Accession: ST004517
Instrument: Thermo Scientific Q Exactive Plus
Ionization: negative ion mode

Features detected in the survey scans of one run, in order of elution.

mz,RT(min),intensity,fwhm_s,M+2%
505.2574,13.16,8.7e4,4,-
496.2676,13.18,9.2e4,4,-
508.2681,13.18,8.2e5,3,5
185.9496,13.18,2.4e5,45,-
559.3119,13.18,2.3e5,3,-
328.9659,13.18,1.5e5,2,-
330.9629,13.18,1.4e5,3,-
329.2699,13.18,9.6e4,3,-
431.2804,13.18,9.5e4,3,-
636.1435,13.20,9.5e5,3,-
614.1228,13.20,4.1e5,3,-
277.1446,13.20,1.5e5,3,-
469.2267,13.20,1.4e5,5,-
333.1356,13.20,1.3e5,5,-
665.1199,13.20,1.2e5,2,-
523.2735,13.20,1.2e5,5,-
763.1720,13.20,1.1e5,4,-
372.1464,13.20,9.0e4,4,-
447.3116,13.20,6.9e5,3,-
499.3100,13.20,6.6e5,5,-
520.3643,13.20,4.0e5,3,-
464.1597,13.20,3.4e5,3,-
241.1811,13.20,1.9e5,3,-
809.2164,13.20,1.5e5,4,-
540.3307,13.20,1.5e5,3,-
415.2104,13.20,1.0e5,3,-
425.1489,13.22,1.7e5,3,-
361.1329,13.22,1.3e5,3,-
407.1385,13.22,9.8e4,3,-
681.1677,13.23,6.8e5,5,-
311.2229,13.23,3.6e5,4,-
720.1787,13.23,3.4e5,5,-
517.3149,13.23,2.6e5,4,-
698.1580,13.23,2.0e5,5,-
534.3437,13.23,1.9e5,3,-
491.3376,13.23,1.4e5,4,-
419.2804,13.24,3.6e5,3,-
827.1860,13.24,8.8e4,4,-
101.9809,13.26,6.3e5,39,-
700.1563,13.26,6.2e5,3,-
527.3050,13.26,4.4e5,8,-
541.3204,13.26,3.7e5,6,6
738.3919,13.26,3.2e5,3,-
678.1356,13.26,2.7e5,3,-
767.3908,13.26,2.1e5,3,-
168.9868,13.26,1.7e5,54,-
270.2078,13.26,1.1e5,6,-
577.3750,13.26,1.0e5,3,-
297.1531,13.26,8.0e5,14,4
323.2230,13.26,3.0e5,5,-
314.2340,13.26,2.0e5,3,-
550.1109,13.26,1.9e5,4,-
341.2698,13.26,1.3e5,4,-
173.9263,13.26,1.1e5,45,-
253.9372,13.26,8.7e4,45,-
745.1806,13.28,3.9e5,6,-
784.2142,13.28,2.4e5,4,-
762.1928,13.28,1.4e5,5,-
465.3224,13.28,1.3e5,2,-
497.2945,13.28,1.5e5,5,-
192.9289,13.28,1.4e5,42,-
725.3967,13.28,1.0e5,3,-
365.2699,13.28,9.7e4,3,-
538.1790,13.28,8.8e4,3,-
520.2659,13.29,5.1e5,4,-
463.3795,13.29,3.2e5,4,-
559.2767,13.29,2.0e5,3,-
759.5334,13.29,1.2e5,7,-
588.2532,13.29,1.0e5,3,-
319.2280,13.29,1.0e5,4,-
537.2950,13.29,9.6e4,3,-
385.2708,13.29,9.2e4,2,-
561.3271,13.29,9.0e4,3,-
725.1578,13.31,5.9e5,3,-
764.1911,13.31,2.8e5,3,-
510.2896,13.31,1.7e5,5,-
742.1480,13.31,1.4e5,2,-
572.1315,13.31,2.4e5,5,-
269.2125,13.31,1.1e5,4,-
339.2155,13.31,1.1e5,3,-
809.2166,13.32,2.3e5,5,-
325.1845,13.32,1.5e5,6,-
848.2532,13.32,1.4e5,5,-
477.3586,13.32,1.0e5,9,-
493.3530,13.32,9.4e4,7,-
614.1230,13.33,6.6e5,5,-
449.3273,13.33,3.0e5,3,-
516.2710,13.33,2.2e5,3,-
587.1042,13.33,1.2e5,5,-
291.1969,13.33,1.2e5,3,-
579.3415,13.33,9.3e4,3,-
608.3185,13.33,9.3e4,3,-
297.2072,13.34,1.4e5,2,-
465.3223,13.34,1.3e5,3,-
358.2601,13.34,1.1e5,2,-
251.2019,13.34,9.0e4,8,-
845.2431,13.35,3.9e5,2,15
789.1933,13.35,2.6e5,3,-
267.1969,13.35,1.6e5,3,-
363.2157,13.35,1.5e5,2,-
828.2055,13.35,1.4e5,2,-
496.2684,13.37,7.2e5,4,-
313.2388,13.37,2.3e5,2,-
492.2736,13.37,3.8e5,4,-
520.3645,13.37,1.4e5,3,-
678.1353,13.38,6.9e5,5,-
571.1395,13.38,1.4e5,2,-
651.1166,13.38,1.3e5,5,28
588.1296,13.38,1.1e5,2,-
581.0136,13.39,1.5e5,2,-
491.3379,13.39,1.4e5,5,-
853.2320,13.39,1.2e5,3,-
583.0107,13.39,1.1e5,1,-
729.1326,13.39,9.2e4,5,-
221.1548,13.40,3.3e5,3,-
411.3593,13.40,2.9e5,2,-
873.2562,13.40,1.4e5,6,-
463.3433,13.40,8.9e4,3,-
497.2850,13.40,2.4e5,4,-
536.2956,13.40,1.3e5,4,-
326.9034,13.40,1.2e5,45,-
285.2074,13.40,1.0e5,4,-
725.3966,13.42,4.1e5,3,10
439.2467,13.42,3.2e5,5,-
255.1969,13.42,2.9e5,3,-
635.1518,13.43,7.0e5,2,-
674.1627,13.43,2.9e5,3,-
652.1423,13.43,1.6e5,2,-
345.2436,13.43,1.2e5,4,-
621.1248,13.45,5.8e5,2,-
1197.2756,13.45,3.4e5,3,-
561.3278,13.45,2.1e5,4,-
485.1158,13.45,1.8e5,4,13
259.1916,13.45,1.2e5,2,-
389.1971,13.45,1.1e5,3,-
394.8907,13.45,9.0e4,18,-
645.0259,13.45,8.9e4,3,-
191.0075,13.45,5.7e5,32,-
745.1804,13.45,1.7e5,7,-
80.0118,13.45,1.4e5,5,-
463.3794,13.45,1.1e5,4,-
793.1681,13.45,1.0e5,4,-
715.1290,13.45,9.6e4,4,-
361.2386,13.45,9.0e4,3,-
784.2141,13.45,8.8e4,4,-
742.1479,13.47,3.9e5,5,-
418.2633,13.47,1.4e5,3,-
385.2385,13.47,1.0e5,3,-
625.3433,13.47,1.0e5,3,-
373.2385,13.47,9.7e4,3,-
461.3275,13.47,9.1e4,15,-
247.1704,13.48,8.3e5,3,-
699.1642,13.48,7.7e5,3,-
738.1753,13.48,5.2e5,3,-
303.2178,13.48,2.7e5,3,-
337.2386,13.48,2.6e5,5,-
716.1550,13.48,2.6e5,2,-
469.2572,13.48,1.1e5,7,-
828.2051,13.49,5.4e5,4,-
806.1838,13.49,2.8e5,4,-
405.2647,13.49,2.8e5,3,-
347.2440,13.50,3.6e5,2,-
293.2125,13.50,2.7e5,3,-
462.1808,13.50,1.5e5,3,-
479.3221,13.50,1.3e5,3,-
504.2709,13.50,1.2e5,3,-
564.3728,13.50,1.0e5,2,-
391.2704,13.51,2.8e5,3,-
435.2966,13.51,1.9e5,3,-
529.3018,13.51,1.5e5,3,-
853.2322,13.52,5.2e5,4,5
478.2941,13.52,4.6e5,3,-
763.1993,13.52,4.3e5,3,-
802.2112,13.52,4.1e5,3,-
892.2456,13.52,2.6e5,4,-
780.1906,13.52,2.0e5,3,-
870.2234,13.52,1.7e5,4,-
561.3281,13.54,8.7e5,3,-
597.1329,13.54,5.0e5,3,-
373.0454,13.54,2.7e5,2,-
537.3281,13.54,2.3e5,3,30
307.1225,13.54,2.3e5,3,-
600.3391,13.54,1.6e5,3,-
636.1435,13.54,1.4e5,3,-
313.2385,13.54,8.7e4,4,-
917.2483,13.56,3.5e5,3,-
827.2136,13.56,2.6e5,3,-
866.2506,13.56,2.5e5,3,-
956.2434,13.56,1.8e5,4,-
276.1969,13.56,1.8e5,2,-
844.2292,13.56,1.4e5,3,-
934.2395,13.56,1.3e5,4,-
433.2186,13.57,2.7e5,4,-
343.2855,13.57,2.1e5,3,-
404.2419,13.57,1.5e5,3,-
397.1684,13.57,1.3e5,4,-
472.2293,13.57,1.3e5,4,-
625.3442,13.57,1.1e5,3,-
382.2598,13.57,1.1e5,4,-
481.2995,13.59,5.4e5,7,6
700.1561,13.59,4.6e5,3,-
265.2175,13.59,3.0e5,5,-
930.2671,13.59,2.4e5,3,-
981.2460,13.59,2.3e5,3,-
678.1355,13.59,2.0e5,3,-
891.2539,13.59,2.0e5,5,-
343.2491,13.59,1.1e5,3,-
1020.2585,13.59,1.0e5,3,-
817.5770,13.59,9.6e4,7,-
333.2203,13.59,9.0e4,4,-
998.2370,13.59,8.8e4,3,-
84.0090,13.60,6.8e5,7,-
538.1790,13.60,5.3e5,3,17
84.0078,13.60,1.7e5,7,-
413.2660,13.60,1.6e5,3,-
645.0263,13.60,1.5e5,3,-
396.2368,13.60,1.3e5,3,-
366.2650,13.61,5.0e5,3,-
764.1911,13.61,4.7e5,4,-
523.3644,13.61,2.9e5,6,-
742.1482,13.61,2.5e5,4,-
284.2234,13.61,1.7e5,3,-
435.1518,13.61,1.6e5,3,-
353.2312,13.63,2.0e5,3,-
365.2699,13.63,9.7e4,4,-
789.1935,13.63,8.2e5,4,5
466.2937,13.63,6.5e5,3,-
465.2862,13.63,4.6e5,3,-
828.2056,13.63,4.4e5,3,7
351.2544,13.63,4.2e5,3,-
234.1502,13.63,2.2e5,3,-
709.0389,13.63,1.2e5,4,-
475.3066,13.63,9.7e4,3,-
419.3169,13.64,2.6e5,3,-
806.1841,13.64,2.4e5,4,-
522.2841,13.64,2.3e5,4,-
505.3022,13.64,1.1e5,3,-
499.3102,13.66,1.7e5,6,-
853.2324,13.67,5.7e5,4,-
84.0090,13.67,4.3e5,1,-
571.2889,13.67,3.4e5,6,12
892.2456,13.67,3.1e5,4,6
870.2236,13.67,2.0e5,3,-
180.9733,13.68,2.2e5,45,-
287.9715,13.68,2.0e5,35,-
271.2282,13.68,1.3e5,3,-
326.9824,13.68,1.2e5,35,-
316.9477,13.68,1.1e5,35,-
355.9587,13.68,1.0e5,37,-
269.2125,13.68,1.4e5,3,-
449.3390,13.68,9.7e4,2,-
917.2483,13.69,3.5e5,4,6
956.2434,13.69,2.1e5,3,-
934.2395,13.69,1.6e5,3,-
469.2268,13.69,1.5e5,6,-
475.3276,13.71,1.2e5,2,-
998.2367,13.71,1.1e5,3,-
981.2457,13.71,2.2e5,5,8
1020.2581,13.71,1.3e5,3,-
243.1966,13.71,9.5e4,3,-
375.2541,13.72,2.1e5,3,-
495.2789,13.72,2.0e5,6,-
645.3255,13.72,1.9e5,5,8
530.2864,13.72,1.5e5,3,-
469.2571,13.72,1.2e5,6,-
347.2592,13.72,1.0e5,3,-
257.2124,13.73,3.5e5,4,-
481.2267,13.73,9.7e4,5,-
399.2540,13.74,2.4e5,3,-
165.0409,13.74,1.8e5,3,-
248.9607,13.76,2.2e5,42,-
1045.2610,13.76,1.7e5,4,-
212.9373,13.76,1.4e5,41,-
891.2538,13.76,9.8e4,2,-
219.9841,13.76,1.5e5,37,-
283.2281,13.76,1.3e5,2,-
1109.2548,13.76,1.2e5,3,-
295.2279,13.77,6.2e5,4,-
279.2330,13.77,3.9e5,8,-
152.9782,13.77,2.0e5,46,-
432.2787,13.79,6.6e5,3,-
505.3018,13.80,1.6e5,2,-
510.2835,13.80,1.0e5,5,-
311.2017,13.82,9.7e5,4,-
317.2333,13.82,1.6e5,4,-
325.1997,13.82,1.1e5,5,-
361.2597,13.83,3.0e5,4,-
331.2313,13.83,1.2e5,4,-
537.3282,13.85,3.6e5,5,-
449.3124,13.85,1.9e5,3,-
524.1964,13.85,1.9e5,5,13
493.3375,13.85,1.6e5,4,-
465.2623,13.85,1.4e5,6,-
576.3388,13.85,1.2e5,5,-
593.3697,13.85,1.2e5,4,-
635.3801,13.85,1.1e5,3,-
410.2524,13.85,1.1e5,4,-
301.1662,13.86,7.0e5,3,-
656.2510,13.86,4.1e5,3,-
337.1431,13.86,3.5e5,3,35
405.2859,13.86,2.7e5,3,-
427.2814,13.86,1.4e5,4,-
249.1499,13.86,1.3e5,2,-
84.0077,13.86,1.3e5,11,-
789.1931,13.86,1.3e5,4,-
506.2889,13.86,1.0e5,4,-
401.0911,13.86,9.9e4,3,-
518.2864,13.86,8.7e4,4,-
917.2483,13.88,1.5e5,4,-
853.2322,13.88,1.1e5,4,-
463.3795,13.88,9.1e4,4,-
560.3592,13.89,2.8e5,3,-
543.3307,13.89,2.1e5,3,41
582.3414,13.89,1.2e5,3,-
981.2457,13.89,1.1e5,4,-
1045.2606,13.89,9.8e4,5,-
462.1806,13.89,3.7e5,4,9
507.2731,13.89,2.7e5,6,-
423.1697,13.89,1.3e5,4,-
377.1641,13.89,1.1e5,4,-
115.9207,13.91,7.5e5,30,-
356.1866,13.91,1.8e5,3,-
298.0058,13.91,1.4e5,29,-
569.3328,13.92,1.3e5,3,-
365.2697,13.93,2.0e5,6,-
513.2538,13.93,9.8e4,6,-
412.3435,13.93,9.5e4,2,-
331.2309,13.93,9.2e4,3,-
335.2360,13.94,7.8e5,3,28
345.2647,13.94,6.8e5,3,-
478.2939,13.94,5.1e5,5,-
384.2756,13.94,4.8e5,3,-
406.2575,13.94,4.0e5,4,-
435.2340,13.94,3.4e5,5,-
399.1841,13.94,3.2e5,3,-
413.0946,13.94,2.9e5,3,-
525.3071,13.94,2.6e5,3,-
489.3221,13.94,2.2e5,4,-
474.2450,13.94,2.1e5,4,-
443.3166,13.94,1.6e5,4,-
689.4946,13.94,1.4e5,3,-
146.9660,13.94,1.3e5,4,-
427.2816,13.94,1.0e5,4,-
727.4121,13.95,3.8e5,3,-
537.3279,13.97,1.1e5,3,-
433.2958,13.98,6.9e5,4,4
505.2243,13.98,4.4e5,5,4
481.2808,13.98,2.9e5,3,-
453.2622,13.98,2.2e5,7,-
474.2861,13.98,1.5e5,3,-
457.2572,13.98,1.0e5,2,-
269.2124,13.99,1.2e5,3,-
461.3274,13.99,9.6e4,5,-
283.2279,14.01,6.0e5,3,-
437.2544,14.01,4.8e5,3,-
385.2708,14.01,2.8e5,3,-
358.2520,14.02,7.1e5,3,30
480.3098,14.02,2.8e5,4,-
563.3436,14.02,2.3e5,3,-
322.2752,14.02,9.8e4,2,-
293.2487,14.04,2.8e5,7,-
365.2697,14.04,1.2e5,4,-
309.1742,14.05,8.0e5,6,-
479.3375,14.05,2.1e5,4,-
523.3640,14.05,1.3e5,5,-
451.3277,14.05,1.8e5,3,-
257.2124,14.07,1.1e5,3,-
417.2647,14.07,1.1e5,3,-
393.2284,14.08,4.5e5,3,3
365.2310,14.08,1.7e5,3,-
343.2490,14.08,1.5e5,3,-
607.3856,14.08,1.4e5,3,-
295.2278,14.09,1.2e5,3,-
84.9907,14.11,8.1e5,45,-
144.9235,14.11,5.6e5,36,-
152.9781,14.11,2.0e5,39,-
219.9840,14.11,1.5e5,37,-
339.2152,14.11,1.3e5,3,-
212.9372,14.11,9.3e4,6,-
151.9965,14.11,3.0e5,37,-
180.9733,14.11,2.0e5,23,-
248.9606,14.11,1.9e5,23,-
173.9785,14.11,1.7e5,39,-
185.9496,14.11,1.1e5,23,-
355.9584,14.11,1.0e5,7,-
326.2338,14.13,2.0e5,3,-
568.3618,14.14,1.4e5,6,7
326.9823,14.14,1.3e5,32,-
349.2021,14.15,7.3e5,2,-
220.1469,14.15,6.3e5,4,-
287.9714,14.15,1.9e5,23,-
298.0058,14.15,1.7e5,24,-
258.9949,14.15,1.3e5,39,-
401.0765,14.15,1.0e5,4,22
375.2752,14.17,1.0e5,3,-
339.2152,14.18,9.5e5,3,2
378.2262,14.18,4.2e5,3,8
407.2027,14.18,1.4e5,3,-
419.3013,14.18,1.1e5,3,-
447.0640,14.18,1.0e5,2,21
